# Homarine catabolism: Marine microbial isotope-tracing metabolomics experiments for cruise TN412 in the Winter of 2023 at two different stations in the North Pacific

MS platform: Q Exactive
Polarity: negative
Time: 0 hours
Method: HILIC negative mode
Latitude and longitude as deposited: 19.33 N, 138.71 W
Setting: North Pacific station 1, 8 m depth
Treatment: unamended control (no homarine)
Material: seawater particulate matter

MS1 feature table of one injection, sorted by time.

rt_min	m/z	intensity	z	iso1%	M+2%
20.54	197.083	4.9e4	-	-	-
20.56	76.990	4.2e5	-	-	-
20.56	94.992	2.1e5	-	-	-
20.58	93.019	5.1e4	-	-	-
20.59	202.073	2.9e5	-	-	-
20.59	120.019	2.7e5	-	-	-
20.59	108.056	2.5e5	-	-	-
20.59	198.078	2.4e5	-	-	-
20.59	228.089	1.6e5	-	-	-
20.59	183.067	1.5e5	-	-	-
20.59	143.035	1.3e5	-	-	-
20.59	213.089	1.2e5	-	-	-
20.59	176.057	1.1e5	-	-	-
20.59	188.094	1.1e5	-	-	-
20.59	229.084	9.0e4	-	-	-
20.59	241.084	8.1e4	-	-	-
20.59	146.046	7.9e4	-	-	-
20.59	240.089	7.7e4	-	-	-
20.59	242.105	7.4e4	-	-	-
20.59	215.094	7.4e4	-	-	-
20.59	145.040	6.8e4	-	-	-
20.59	224.094	6.7e4	-	-	-
20.59	246.100	6.0e4	-	-	-
20.59	234.099	5.5e4	-	-	-
20.59	215.069	5.1e4	-	-	-
20.59	188.082	4.8e4	-	-	-
20.59	77.013	4.8e4	-	-	-
20.59	187.073	4.6e4	-	-	-
20.61	152.046	3.1e5	-	-	-
20.62	61.005	7.3e4	-	-	-
20.62	239.105	5.4e4	-	-	-
20.62	148.070	4.7e4	-	-	-
20.64	61.017	1.8e5	-	-	-
20.64	61.027	8.6e4	-	-	-
20.64	255.923	5.5e4	-	-	-
20.65	192.089	5.8e4	-	-	-
20.65	267.100	5.2e4	-	-	-
20.67	114.019	2.1e5	-	-	-
20.67	148.062	1.0e5	-	-	-
20.67	176.065	6.5e4	-	-	-
20.67	124.014	6.0e4	-	-	-
20.67	163.070	5.9e4	-	-	-
20.67	253.085	5.8e4	-	-	-
20.67	84.021	4.5e4	-	-	-
20.68	96.008	2.5e5	-	-	-
20.68	84.027	1.4e5	-	-	-
20.68	218.105	6.7e4	-	-	-
20.68	152.082	6.6e4	-	-	-
20.68	230.068	6.4e4	-	-	-
20.68	64.005	5.9e4	-	-	-
20.68	186.042	5.5e4	-	-	-
20.68	190.081	4.8e4	-	-	-
20.68	258.100	4.8e4	-	-	-
20.70	153.066	6.8e4	-	-	-
20.72	174.030	4.7e4	-	-	-
20.73	61.017	3.1e5	-	-	-
20.73	230.105	1.1e5	-	-	-
20.75	156.056	1.6e5	-	-	-
20.75	147.030	1.5e5	-	-	-
20.75	158.055	7.6e4	-	-	-
20.75	103.029	6.0e4	-	-	-
20.75	149.071	4.7e4	-	-	-
20.75	226.983	4.4e4	-	-	-
20.76	225.089	1.2e5	-	-	-
20.76	63.999	6.8e4	-	-	-
20.76	172.070	6.4e4	-	-	-
20.76	119.043	6.0e4	-	-	-
20.76	170.072	5.6e4	-	-	-
20.76	96.027	5.4e4	-	-	-
20.76	227.105	5.3e4	-	-	-
20.76	249.970	4.9e4	-	-	-
20.76	120.032	4.7e4	-	-	-
20.76	223.074	4.7e4	-	-	-
20.76	311.398	4.6e4	-	-	-
20.78	155.036	1.1e5	-	-	-
20.78	121.028	9.4e4	-	-	-
20.80	78.918	4.9e4	-	-	-
20.80	151.039	4.5e4	-	-	-
20.81	192.077	7.9e4	-	-	-
20.81	121.059	7.7e4	-	-	-
20.81	180.041	6.2e4	-	-	-
20.81	64.018	5.8e4	-	-	-
20.81	220.938	4.9e4	-	-	-
20.83	138.030	2.8e5	-	-	-
20.83	216.089	2.1e5	-	-	-
20.83	114.019	1.9e5	-	-	-
20.83	158.046	1.5e5	-	-	-
20.83	174.078	1.3e5	-	-	-
20.83	119.035	1.1e5	-	-	-
20.83	217.084	6.8e4	-	-	-
20.83	149.082	5.5e4	-	-	-
20.83	257.116	5.0e4	-	-	-
20.83	215.057	4.7e4	-	-	-
20.83	282.111	4.5e4	-	-	-
20.84	89.013	3.4e5	-	-	-
20.84	119.060	1.7e5	-	-	-
20.84	87.008	1.0e5	-	-	-
20.84	109.003	7.0e4	-	-	-
20.84	165.066	6.7e4	-	-	-
20.84	189.041	6.4e4	-	-	-
20.84	144.043	5.1e4	-	-	-
20.84	112.003	4.8e4	-	-	-
20.89	135.944	5.1e5	-	-	-
20.89	215.069	4.8e4	-	-	-
20.89	111.936	4.6e4	-	-	-
20.91	61.017	3.0e5	-	-	-
20.91	213.089	8.1e4	-	-	-
20.91	83.032	5.9e4	-	-	-
20.92	311.897	7.6e4	-	-	-
20.92	128.034	6.0e4	-	-	-
20.92	80.024	5.1e4	-	-	-
20.92	158.055	4.9e4	-	-	-
20.94	122.054	5.7e4	-	-	-
20.94	163.070	4.7e4	-	-	-
20.95	61.001	1.5e5	-	-	-
20.95	187.073	5.6e4	-	-	-
20.98	312.397	7.2e4	-	-	-
21.00	61.001	4.3e5	-	-	-
21.00	220.945	5.6e4	-	-	-
21.01	258.944	5.7e4	-	-	-
21.03	135.067	1.7e5	-	-	-
21.03	217.084	5.7e4	-	-	-
21.03	257.116	5.0e4	-	-	-
21.05	182.047	6.2e4	-	-	-
21.06	121.028	7.3e4	-	-	-
21.08	213.089	9.6e4	-	-	-
21.08	61.027	7.8e4	-	-	-
21.08	186.067	6.8e4	-	-	-
21.08	234.099	5.8e4	-	-	-
21.08	106.016	5.1e4	-	-	-
21.08	310.898	5.1e4	-	-	-
21.08	124.059	5.0e4	-	-	-
21.09	152.046	3.0e5	-	-	-
21.09	154.061	1.5e5	-	-	-
21.09	126.030	1.2e5	-	-	-
21.09	244.084	7.3e4	-	-	-
21.09	64.005	6.3e4	-	-	-
21.09	151.070	6.2e4	-	-	-
21.09	64.018	6.1e4	-	-	-
21.09	89.023	5.4e4	-	-	-
21.09	61.004	5.3e4	-	-	-
21.09	102.019	5.2e4	-	-	-
21.09	93.019	5.2e4	-	-	-
21.11	117.928	6.0e4	-	-	-
21.13	193.973	5.2e4	-	-	-
21.13	253.925	4.6e4	-	-	-
21.14	137.940	2.1e5	-	-	-
21.14	254.924	5.3e4	-	-	-
21.14	139.937	4.8e4	-	-	-
21.16	184.007	6.4e4	-	-	-
21.17	151.062	1.6e5	-	-	-
21.17	255.100	9.6e4	-	-	-
21.17	80.024	7.6e4	-	-	-
21.17	181.073	6.9e4	-	-	-
21.17	149.071	6.4e4	-	-	-
21.17	131.061	5.6e4	-	-	-
21.17	198.956	5.4e4	-	-	-
21.19	121.040	5.2e5	-	-	-
21.19	162.078	1.3e5	-	-	-
21.19	210.078	1.2e5	-	-	-
21.19	176.082	1.0e5	-	-	-
21.19	61.027	8.5e4	-	-	-
21.19	121.028	8.3e4	-	-	-
21.19	186.067	7.2e4	-	-	-
21.19	172.070	6.5e4	-	-	-
21.19	139.070	6.0e4	-	-	-
21.19	124.039	6.0e4	-	-	-
21.19	163.051	5.8e4	-	-	-
21.21	111.019	3.6e5	-	-	-
21.21	139.014	5.8e4	-	-	-
21.21	186.933	4.7e4	-	-	-
21.22	140.046	3.0e5	-	-	-
21.22	187.073	5.2e4	-	-	-
21.22	106.016	5.1e4	-	-	-
21.22	188.046	4.5e4	-	-	-
21.24	120.019	2.3e5	-	-	-
21.24	158.055	4.8e4	-	-	-
21.25	94.040	1.1e5	-	-	-
21.25	214.082	1.0e5	-	-	-
21.25	189.041	5.3e4	-	-	-
21.25	160.070	5.1e4	-	-	-
21.25	144.043	4.7e4	-	-	-
21.27	131.043	8.6e4	-	-	-
21.27	61.005	5.1e4	-	-	-
21.32	187.098	4.7e4	-	-	-
21.35	111.936	6.1e4	-	-	-
21.38	61.008	4.5e4	-	-	-
21.39	206.068	6.3e4	-	-	-
21.41	109.941	1.2e5	-	-	-
21.44	121.003	5.0e4	-	-	-
21.46	121.028	7.4e4	-	-	-
21.47	182.047	4.9e4	-	-	-
21.49	114.019	1.7e5	-	-	-
21.49	64.018	5.7e4	-	-	-
21.49	68.024	5.1e4	-	-	-
21.49	124.059	4.6e4	-	-	-
21.51	93.019	5.5e4	-	-	-
21.51	193.973	5.4e4	-	-	-
21.54	246.100	6.8e4	-	-	-
21.54	61.027	6.5e4	-	-	-
21.54	126.066	6.3e4	-	-	-
21.54	125.054	6.2e4	-	-	-
21.54	154.025	4.6e4	-	-	-
21.57	112.003	5.4e4	-	-	-
21.60	61.003	1.1e5	-	-	-
21.61	83.032	5.8e4	-	-	-
21.61	255.923	5.1e4	-	-	-
21.63	121.028	9.1e4	-	-	-
21.65	146.072	3.4e5	-	-	-
21.65	151.039	6.7e4	-	-	-
21.65	172.070	5.8e4	-	-	-
21.65	215.068	4.9e4	-	-	-
21.65	257.116	4.7e4	-	-	-
21.66	121.040	5.0e5	-	-	-
21.66	214.081	1.0e5	-	-	-
21.66	61.009	4.9e4	-	-	-
21.68	180.077	1.2e5	-	-	-
21.68	200.094	1.2e5	-	-	-
21.68	149.083	6.0e4	-	-	-
21.68	209.068	5.8e4	-	-	-
21.68	234.100	4.9e4	-	-	-
21.68	167.046	4.8e4	-	-	-
21.68	77.013	4.6e4	-	-	-
21.69	237.089	7.2e4	-	-	-
21.69	201.089	5.5e4	-	-	-
21.69	258.100	5.3e4	-	-	-
21.71	120.032	5.4e4	-	-	-
21.71	267.101	5.1e4	-	-	-
21.72	119.060	1.9e5	-	-	-
21.72	107.037	1.5e5	-	-	-
21.72	61.036	7.4e4	-	-	-
21.72	176.065	6.0e4	-	-	-
21.72	68.024	5.2e4	-	-	-
21.72	188.046	4.5e4	-	-	-
21.74	121.028	8.1e4	-	-	-
21.74	170.047	8.0e4	-	-	-
21.74	174.042	7.1e4	-	-	-
21.74	193.973	5.7e4	-	-	-
21.74	139.014	4.5e4	-	-	-
21.75	93.045	1.1e5	-	-	-
21.75	126.019	7.1e4	-	-	-
21.78	184.937	8.4e4	-	-	-
21.82	61.001	3.6e5	-	-	-
21.82	153.041	5.1e4	-	-	-
21.83	123.055	5.7e5	-	-	-
21.83	94.040	1.3e5	-	-	-
21.83	210.059	1.1e5	-	-	-
21.83	182.047	6.8e4	-	-	-
21.83	122.024	6.6e4	-	-	-
21.83	163.070	4.6e4	-	-	-
21.85	244.084	8.3e4	-	-	-
21.85	121.028	8.0e4	-	-	-
21.85	171.138	4.8e4	-	-	-
21.86	61.017	3.5e5	-	-	-
21.91	311.398	5.3e4	-	-	-
21.91	91.012	5.1e4	-	-	-
21.92	79.029	2.0e5	-	-	-
21.92	66.017	8.2e4	-	-	-
21.92	61.036	6.9e4	-	-	-
21.92	61.027	6.9e4	-	-	-
21.94	146.035	3.2e5	-	-	-
21.94	108.056	2.8e5	-	-	-
21.94	158.035	1.3e5	-	-	-
21.94	185.046	8.8e4	-	-	-
21.94	211.074	8.6e4	-	-	-
21.94	199.073	8.6e4	-	-	-
21.94	239.105	6.3e4	-	-	-
21.94	64.005	6.0e4	-	-	-
21.94	124.059	5.8e4	-	-	-
21.96	98.024	5.7e5	-	-	-
21.96	73.016	4.4e5	-	-	-
21.96	119.024	4.1e5	-	-	-
21.96	152.046	3.8e5	-	-	-
21.96	177.078	3.5e5	-	-	-
21.96	96.056	2.8e5	-	-	-
21.96	165.077	2.0e5	-	-	-
21.96	115.029	1.7e5	-	-	-
21.96	108.039	1.7e5	-	-	-
21.96	185.083	1.6e5	-	-	-
21.96	203.093	1.5e5	-	-	-
21.96	95.060	1.3e5	-	-	-
21.96	199.062	1.2e5	-	-	-
21.96	117.045	1.1e5	-	-	-
21.96	147.056	1.1e5	-	-	-
21.96	160.070	7.3e4	-	-	-
21.96	112.003	6.8e4	-	-	-
21.96	139.937	4.8e4	-	-	-
21.97	100.039	1.9e5	-	-	-
21.97	168.077	8.8e4	-	-	-
21.97	117.928	4.8e4	-	-	-
21.97	157.011	4.5e4	-	-	-
21.99	61.001	4.3e5	-	-	-
21.99	129.055	4.9e4	-	-	-
22.00	61.017	2.6e5	-	-	-
22.00	82.048	5.9e4	-	-	-
22.00	96.027	5.0e4	-	-	-
22.02	72.992	1.5e5	-	-	-
22.02	188.082	5.4e4	-	-	-
22.02	100.998	4.8e4	-	-	-
22.03	143.045	7.2e4	-	-	-
22.03	121.028	7.1e4	-	-	-
22.05	101.035	1.2e5	-	-	-
22.05	144.019	9.0e4	-	-	-
22.05	242.105	8.4e4	-	-	-
22.05	215.094	7.5e4	-	-	-
22.05	137.071	6.7e4	-	-	-
22.05	253.085	5.6e4	-	-	-
22.06	78.918	6.6e4	-	-	-
22.08	61.027	8.8e4	-	-	-
22.08	237.089	7.5e4	-	-	-
22.08	112.998	6.1e4	-	-	-
22.08	150.049	5.4e4	-	-	-
22.08	107.011	4.4e4	-	-	-
22.09	192.089	5.0e4	-	-	-
22.11	190.073	2.5e5	-	-	-
22.11	137.046	1.9e5	-	-	-
22.11	102.019	7.8e4	-	-	-
22.11	103.029	7.6e4	-	-	-
22.11	96.032	6.8e4	-	-	-
22.11	207.052	5.4e4	-	-	-
22.11	184.007	5.4e4	-	-	-
22.13	147.067	5.0e5	1	8	-
22.13	162.067	4.8e5	-	-	-
22.13	160.051	4.1e5	-	-	-
22.13	189.078	4.0e5	-	-	-
22.13	186.078	3.7e5	-	-	-
22.13	133.040	3.6e5	-	-	-
22.13	144.056	3.2e5	-	-	-
22.13	172.062	3.1e5	-	-	-
22.13	135.055	2.7e5	-	-	-
22.13	173.083	2.3e5	-	-	-
22.13	117.020	2.1e5	-	-	-
22.13	201.078	2.0e5	-	-	-
22.13	193.073	2.0e5	-	-	-
22.13	104.024	2.0e5	-	-	-
22.13	188.057	1.9e5	-	-	-
22.13	151.050	1.8e5	-	-	-
22.13	184.062	1.7e5	-	-	-
22.13	161.083	1.7e5	-	-	-
22.13	84.027	1.7e5	-	-	-
22.13	164.082	1.3e5	-	-	-
22.13	123.030	1.3e5	-	-	-
22.13	172.051	1.2e5	-	-	-
22.13	158.072	1.1e5	-	-	-
22.13	232.084	9.7e4	-	-	-
22.13	169.051	9.5e4	-	-	-
22.13	218.068	9.5e4	-	-	-
22.13	240.089	8.8e4	-	-	-
22.13	220.084	8.2e4	-	-	-
22.13	123.067	7.1e4	-	-	-
22.13	217.084	6.4e4	-	-	-
22.13	186.067	5.8e4	-	-	-
22.13	68.024	5.5e4	-	-	-
22.13	110.037	5.5e4	-	-	-
22.13	142.061	5.2e4	-	-	-
22.13	269.116	5.0e4	-	-	-
22.13	165.066	4.6e4	-	-	-
22.14	149.054	1.3e5	-	-	-
22.14	182.057	1.1e5	-	-	-
22.14	119.048	9.6e4	-	-	-
22.14	214.081	8.6e4	-	-	-
22.14	80.024	7.6e4	-	-	-
22.14	231.089	5.9e4	-	-	-
22.14	227.105	5.5e4	-	-	-
22.14	215.069	5.5e4	-	-	-
22.14	224.094	5.1e4	-	-	-
22.14	197.083	5.0e4	-	-	-
22.16	201.089	5.6e4	-	-	-
22.17	92.013	1.0e5	-	-	-
22.17	69.016	8.8e4	-	-	-
22.17	218.105	8.0e4	-	-	-
22.17	124.014	7.6e4	-	-	-
22.17	223.074	7.1e4	-	-	-
22.17	124.039	6.5e4	-	-	-
22.17	170.072	6.5e4	-	-	-
22.17	139.014	5.9e4	-	-	-
22.17	190.081	5.1e4	-	-	-
22.17	179.093	5.0e4	-	-	-
22.20	215.057	6.0e4	-	-	-
22.20	112.014	4.8e4	-	-	-
22.22	160.070	7.8e4	-	-	-
22.23	111.936	5.4e4	-	-	-
22.23	139.937	5.1e4	-	-	-
22.25	97.040	5.6e5	-	-	-
22.25	111.019	5.2e5	-	-	-
22.25	138.066	4.2e5	-	-	-
22.25	96.008	3.4e5	-	-	-
22.25	94.004	2.6e5	-	-	-
22.25	142.040	1.8e5	-	-	-
22.25	168.041	1.3e5	-	-	-
22.25	72.008	1.2e5	-	-	-
22.25	229.084	1.2e5	-	-	-
22.25	213.089	1.2e5	-	-	-
22.25	85.003	9.8e4	-	-	-
22.25	153.030	9.5e4	-	-	-
22.25	109.003	9.1e4	-	-	-
22.25	207.088	9.1e4	-	-	-
22.25	141.066	8.9e4	-	-	-
22.25	180.041	8.8e4	-	-	-
22.25	176.065	8.7e4	-	-	-
